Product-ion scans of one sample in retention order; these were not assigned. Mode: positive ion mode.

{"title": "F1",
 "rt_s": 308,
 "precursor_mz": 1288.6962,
 "peakList": [[496.3159, 4], [567.2222, 4], [568.2258, 5], [581.2350, 4], [583.2747, 6], [584.2535, 5], [584.2891, 4], [585.2689, 100], [586.2715, 50], [587.2682, 9], [599.2852, 6], [600.3495, 3], [687.4093, 6], [726.4160, 23], [727.4251, 10], [728.4286, 4], [758.3543, 3]]}

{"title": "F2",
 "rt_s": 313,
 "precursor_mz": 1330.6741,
 "peakList": [[134.0958, 13], [246.1144, 6], [340.2281, 19], [341.2287, 16], [348.1941, 13], [411.2632, 7], [496.3188, 15], [497.3221, 18], [625.2668, 15], [626.2713, 17], [627.2429, 100], [628.2457, 29], [629.2520, 8], [631.2479, 8], [642.2678, 6], [687.4157, 28], [688.4128, 8], [689.4178, 7], [690.4155, 5], [726.4125, 12], [727.4288, 11]]}

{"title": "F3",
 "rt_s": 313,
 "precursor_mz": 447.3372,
 "peakList": [[96.0786, 6], [105.0687, 16], [121.0638, 5], [151.1236, 3], [177.1373, 3], [186.1264, 10], [187.1363, 4], [227.1545, 39], [228.1546, 6], [253.1691, 10], [267.1857, 37], [268.1944, 6], [269.2008, 4], [371.1650, 5], [371.6934, 3], [411.2172, 4], [419.1685, 7], [447.3377, 100]]}

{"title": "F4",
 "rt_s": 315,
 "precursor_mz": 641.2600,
 "peakList": [[203.1519, 6], [488.2135, 9], [507.2002, 7], [508.2018, 5], [514.2460, 5], [520.2145, 6], [521.2075, 10], [529.2266, 6], [534.2312, 7], [535.2336, 12], [536.2070, 7], [547.2307, 8], [548.2060, 10], [554.2579, 11], [563.2277, 36], [564.2370, 13], [573.2083, 5], [576.2078, 5], [577.2010, 5], [591.2186, 16], [623.2493, 32], [624.2537, 15], [630.8621, 6], [639.2404, 5], [641.2606, 100]]}

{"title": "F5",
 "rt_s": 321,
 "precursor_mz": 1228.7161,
 "peakList": [[340.2361, 3], [429.3154, 3], [447.3389, 3], [525.2859, 100], [525.3654, 5], [525.4523, 3], [526.2873, 27], [527.2885, 18], [726.4170, 10], [727.4300, 4], [728.4171, 3]]}

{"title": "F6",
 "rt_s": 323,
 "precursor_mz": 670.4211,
 "peakList": [[327.2298, 5], [547.2443, 8], [657.3782, 5], [667.2275, 5], [670.4211, 100]]}

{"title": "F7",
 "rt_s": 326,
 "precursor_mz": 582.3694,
 "peakList": [[147.0780, 3], [155.0661, 5], [200.0984, 3], [230.1189, 3], [243.1225, 5], [303.1417, 4], [331.1757, 8], [347.1729, 4], [439.2078, 4], [469.2402, 7], [507.2663, 3], [512.2472, 4], [542.2748, 3], [552.2689, 4], [553.2563, 3], [580.2509, 4], [582.3700, 100]]}

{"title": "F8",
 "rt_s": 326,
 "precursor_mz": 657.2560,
 "peakList": [[448.1813, 10], [490.2005, 9], [494.2280, 7], [508.2079, 8], [509.2230, 8], [523.1992, 15], [524.2083, 7], [525.2187, 7], [534.2460, 8], [535.2332, 7], [539.2301, 12], [540.2229, 15], [551.2283, 13], [552.2244, 8], [553.2024, 16], [553.2368, 7], [554.2172, 11], [555.2267, 11], [568.2340, 23], [569.2362, 8], [570.2415, 10], [596.2240, 7], [597.2247, 9], [639.2373, 12], [655.2395, 56], [655.3512, 9], [655.4075, 8], [657.2578, 100]]}

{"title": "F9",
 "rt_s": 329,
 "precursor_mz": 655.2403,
 "peakList": [[217.1260, 5], [371.1610, 7], [425.1808, 6], [491.2066, 8], [501.1839, 8], [507.2268, 5], [510.2211, 5], [520.2061, 7], [521.1840, 6], [523.1948, 14], [523.2383, 6], [525.2142, 8], [533.2132, 7], [535.2192, 7], [537.2067, 11], [539.2333, 14], [540.2360, 14], [541.2442, 7], [551.2231, 12], [553.2066, 19], [565.1989, 5], [568.2346, 39], [570.2326, 6], [595.2264, 8], [652.3024, 10], [653.2175, 5], [653.2592, 9], [655.2386, 100]]}

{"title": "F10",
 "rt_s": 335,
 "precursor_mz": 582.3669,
 "peakList": [[142.0845, 8], [171.0902, 9], [199.0990, 8], [450.2617, 12], [465.2079, 11], [493.2585, 10], [509.2589, 13], [580.3496, 8], [582.3674, 100]]}

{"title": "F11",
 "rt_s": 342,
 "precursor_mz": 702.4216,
 "peakList": [[120.0769, 10], [134.0966, 36], [135.0986, 10], [142.0825, 8], [170.0822, 12], [188.0892, 6], [219.1537, 5], [230.1532, 8], [284.1489, 14], [310.2076, 5], [316.1580, 8], [340.2257, 19], [341.2230, 7], [353.1666, 7], [354.2415, 12], [355.2421, 5], [387.2030, 5], [388.2022, 6], [397.1902, 9], [405.1496, 7], [496.3157, 11], [497.3188, 7], [596.2589, 5], [653.1993, 5], [659.3059, 7], [687.4174, 7], [699.3140, 5], [702.4189, 100]]}

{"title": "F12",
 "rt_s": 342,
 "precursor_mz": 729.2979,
 "peakList": [[105.0710, 5], [150.0826, 6], [161.0939, 6], [275.1408, 6], [347.1558, 12], [361.1323, 6], [403.1749, 7], [404.1857, 5], [532.2933, 7], [564.2606, 13], [621.3323, 6], [643.2263, 14], [649.3240, 11], [726.4181, 20], [727.4241, 24], [729.2944, 100]]}

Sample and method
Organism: Cyanobacteria
Acquired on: maXis
Study: Cyanobacteria Plate 32 33 34
MassIVE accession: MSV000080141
